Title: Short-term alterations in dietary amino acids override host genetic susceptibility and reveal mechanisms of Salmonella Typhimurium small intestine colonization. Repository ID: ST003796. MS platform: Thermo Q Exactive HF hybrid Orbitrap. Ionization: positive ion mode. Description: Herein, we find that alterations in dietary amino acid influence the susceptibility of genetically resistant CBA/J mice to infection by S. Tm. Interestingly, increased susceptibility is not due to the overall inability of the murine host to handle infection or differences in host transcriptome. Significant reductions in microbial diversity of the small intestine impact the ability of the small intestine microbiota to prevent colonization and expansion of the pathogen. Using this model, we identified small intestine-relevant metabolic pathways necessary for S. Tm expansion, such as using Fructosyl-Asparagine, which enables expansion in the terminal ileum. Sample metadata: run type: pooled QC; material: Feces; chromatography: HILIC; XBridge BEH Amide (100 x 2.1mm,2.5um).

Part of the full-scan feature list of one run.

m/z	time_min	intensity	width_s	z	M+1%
243.1089	9.99	1.7e6	7	1	13
84.2913	9.99	8.7e5	19	-	-
346.2082	9.99	7.2e5	14	-	-
910.4414	9.99	4.8e5	8	2	111
84.2930	9.99	4.2e5	19	-	-
376.2185	9.99	3.9e5	12	-	-
335.6105	9.99	3.1e5	9	-	-
519.1920	10.01	2.0e6	7	1	21
536.2187	10.01	1.9e6	7	1	19
271.1036	10.01	1.5e6	8	1	10
205.1184	10.01	1.4e6	7	-	-
563.7958	10.01	4.7e5	7	2	45
541.1738	10.01	3.0e5	5	-	-
683.3956	10.01	2.8e5	5	2	108
305.1819	10.04	1.6e6	9	1	13
488.2575	10.04	6.4e5	7	-	-
335.1561	10.04	4.7e5	20	-	-
185.9835	10.04	4.5e5	11	-	-
267.1566	10.04	4.2e5	7	-	-
349.2077	10.04	4.2e5	8	-	-
405.1966	10.04	3.2e5	7	-	-
591.3450	10.04	2.9e5	8	-	-
303.1775	10.06	1.4e6	7	-	-
377.2032	10.06	7.2e5	8	-	-
431.2364	10.06	4.8e5	5	1	35
487.2151	10.06	3.8e5	8	-	-
673.3364	10.06	3.7e5	13	-	-
757.3855	10.06	3.2e5	7	2	103
388.2918	10.08	1.9e6	7	1	19
360.1987	10.08	1.6e6	7	-	-
194.6497	10.08	8.9e5	7	2	17
244.1713	10.08	4.9e5	7	2	27
390.2096	10.08	4.6e5	8	-	-
351.1638	10.08	4.2e5	7	2	29
487.3349	10.08	3.9e5	8	-	-
359.1544	10.08	3.2e5	24	-	-
359.2287	10.10	5.7e5	12	1	13
341.1564	10.10	3.6e5	11	-	-
684.2556	10.13	2.5e6	7	1	26
360.1767	10.13	4.8e5	7	-	-
689.2107	10.13	4.0e5	7	-	-
676.3260	10.13	3.4e5	7	-	-
401.0608	10.15	2.4e6	7	1	11
543.2705	10.15	7.7e5	7	2	55
838.4055	10.15	6.1e5	7	2	71
347.1675	10.15	5.9e5	8	-	-
372.1514	10.15	3.7e5	17	-	-
430.1553	10.15	3.7e5	19	1	20
391.1935	10.15	3.6e5	16	1	15
805.3891	10.15	2.8e5	11	2	101
539.3301	10.17	1.2e6	7	1	30
273.1444	10.17	8.4e5	17	1	12
319.1725	10.17	6.4e5	7	-	-
404.2142	10.17	5.8e5	10	-	-
84.0812	10.17	4.4e5	8	-	-
617.3253	10.17	4.3e5	18	1	31
403.2302	10.17	3.8e5	7	-	-
291.1301	10.17	3.7e5	7	-	-
447.2565	10.17	2.8e5	7	-	-
291.1552	10.20	2.0e6	16	1	15
389.2143	10.20	1.2e6	7	1	17
224.1758	10.20	4.0e5	15	-	-
362.1301	10.20	3.1e5	7	-	-
876.4416	10.20	3.0e5	6	-	-
595.3246	10.22	8.9e5	7	2	65
77.2896	10.22	5.6e5	17	-	-
494.7333	10.22	4.4e5	7	2	60
497.7695	10.22	4.4e5	7	2	51
534.2884	10.22	4.4e5	7	1	32
320.1820	10.22	3.5e5	8	-	-
438.7245	10.22	3.4e5	6	2	48
336.2140	10.22	3.4e5	6	-	-
332.1928	10.24	1.8e6	7	-	-
331.1476	10.24	7.4e5	16	1	15
604.3055	10.24	4.5e5	7	1	25
393.7215	10.24	3.8e5	7	2	42
346.1835	10.24	3.8e5	7	-	-
241.0312	10.26	9.3e5	7	-	-
411.2463	10.26	7.3e5	7	-	-
362.2031	10.26	7.0e5	23	-	-
383.2403	10.26	5.8e5	8	1	16
309.1491	10.26	4.7e5	15	-	-
328.1251	10.26	3.8e5	13	-	-
206.1269	10.26	3.5e5	7	-	-
319.1613	10.29	1.8e6	8	1	12
572.2425	10.29	1.3e6	7	1	27
308.1814	10.29	1.3e6	13	-	-
363.1874	10.29	1.2e6	8	1	15
279.6772	10.29	9.1e5	7	2	25
376.2189	10.29	6.7e5	6	1	24
390.1982	10.29	5.7e5	7	-	-
447.2196	10.29	5.2e5	6	-	-
402.2827	10.29	4.2e5	7	-	-
418.2044	10.29	3.6e5	7	-	-
390.2100	10.29	2.9e5	8	-	-
291.1663	10.31	1.5e6	7	1	14
335.1925	10.31	8.6e5	7	-	-
475.2260	10.31	6.1e5	6	-	-
433.2406	10.31	4.0e5	6	-	-
376.1825	10.31	3.3e5	7	-	-
316.6845	10.31	3.3e5	7	-	-
447.2351	10.31	2.9e5	6	-	-
851.2615	10.34	6.0e5	6	1	27
846.3085	10.34	5.8e5	8	1	34
318.1772	10.36	7.2e5	7	-	-
298.1875	10.36	4.3e5	8	-	-
423.9547	10.38	5.7e5	10	-	-
351.2061	10.38	4.2e5	8	2	39
123.0403	10.40	2.6e6	6	1	5
684.2556	10.40	1.6e6	11	1	30
130.0169	10.40	9.9e5	8	-	-
129.0200	10.40	8.5e5	13	-	-
243.9971	10.40	7.7e5	12	-	-
243.0004	10.40	6.7e5	12	-	-
192.0618	10.40	6.2e5	13	-	-
156.0307	10.40	5.5e5	13	1	15
355.9799	10.40	5.4e5	10	1	38
689.1980	10.40	5.0e5	7	1	33
132.0142	10.40	5.0e5	13	-	-
151.0281	10.40	3.6e5	12	-	-
315.6878	10.40	3.4e5	7	2	35
269.0104	10.40	3.4e5	10	-	-
83.0379	10.40	3.3e5	5	-	-
424.9559	10.40	2.9e5	10	-	-
283.0261	10.42	5.5e5	13	-	-
124.0412	10.42	3.5e5	13	-	-
238.1550	10.42	2.9e5	7	-	-
337.9692	10.44	1.9e6	12	-	-
73.5318	10.44	1.6e6	13	-	-
82.0143	10.44	1.2e6	13	-	-
338.9704	10.44	8.4e5	10	-	-
115.0044	10.44	4.9e5	12	-	-
309.9742	10.44	4.6e5	10	-	-
84.0118	10.44	2.8e5	13	-	-
241.9996	10.47	2.7e6	12	-	-
316.9774	10.47	1.6e6	6	1	29
182.9625	10.47	8.5e5	10	1	21
339.9663	10.47	8.1e5	10	1	34
161.9706	10.47	6.7e5	6	-	-
296.9428	10.47	5.9e5	9	-	-
109.0246	10.47	5.5e5	13	1	15
268.9479	10.47	4.8e5	10	-	-
206.9921	10.47	4.6e5	8	-	-
83.5363	10.47	3.8e5	12	-	-
384.9521	10.47	3.5e5	8	-	-
275.9509	10.47	3.0e5	8	-	-
200.9731	10.47	2.9e5	12	-	-
549.7678	10.47	2.8e5	6	2	58
82.5376	10.49	2.6e6	13	-	-
123.0403	10.49	2.6e6	7	-	-
221.0078	10.49	7.6e5	6	1	11
445.1153	10.49	6.6e5	13	1	34
171.0434	10.49	5.8e5	13	-	-
146.0299	10.49	5.3e5	13	1	14
347.1673	10.49	5.0e5	8	-	-
378.9959	10.49	4.8e5	10	-	-
319.1613	10.49	4.7e5	8	1	12
244.0237	10.49	4.7e5	9	1	14
429.1022	10.49	4.4e5	9	1	28
170.0462	10.49	4.4e5	13	-	-
154.0362	10.49	4.0e5	13	-	-
596.2395	10.49	3.1e5	8	-	-
522.2030	10.51	1.0e6	12	1	25
252.1630	10.53	5.7e5	8	2	31
616.3182	10.53	5.7e5	7	2	51
298.0528	10.53	3.3e5	7	-	-
348.1876	10.58	5.1e5	7	-	-
225.1233	10.60	3.1e5	10	-	-
291.1550	10.62	2.1e6	11	1	12
273.1444	10.62	1.5e6	11	1	13
77.2896	10.62	9.0e5	11	-	-
218.1864	10.62	8.3e5	11	1	9
77.2910	10.62	4.2e5	11	-	-
365.2096	10.62	4.2e5	9	2	42
990.0022	10.62	4.1e5	10	2	124
349.1718	10.62	3.6e5	8	-	-
377.1777	10.62	3.0e5	7	-	-
479.2900	10.65	2.2e6	7	2	44
293.1356	10.65	2.0e6	9	1	13
331.1475	10.65	1.2e6	9	1	12
846.3085	10.65	5.4e5	9	-	-
617.3239	10.65	4.7e5	7	1	41
685.3518	10.65	3.5e5	8	2	77
364.2024	10.65	2.9e5	7	2	47
353.2183	10.67	1.2e6	7	1	24
584.8013	10.67	9.2e5	7	2	67
307.7948	10.67	3.2e5	10	-	-
310.5452	10.67	3.2e5	6	-	-
477.7649	10.67	2.8e5	7	2	39
309.1383	10.67	2.8e5	11	-	-
377.2183	10.67	2.8e5	9	-	-
383.2287	10.70	1.7e6	11	1	20
422.2249	10.70	4.3e5	9	1	21
564.7882	10.70	3.2e5	7	2	77
434.2130	10.72	1.7e6	9	1	19
410.2132	10.72	8.1e5	13	1	20
516.3253	10.72	4.6e5	10	1	25
214.6401	10.72	4.2e5	11	-	-
762.8252	10.72	2.9e5	7	2	80
156.5927	10.74	1.9e6	9	2	14
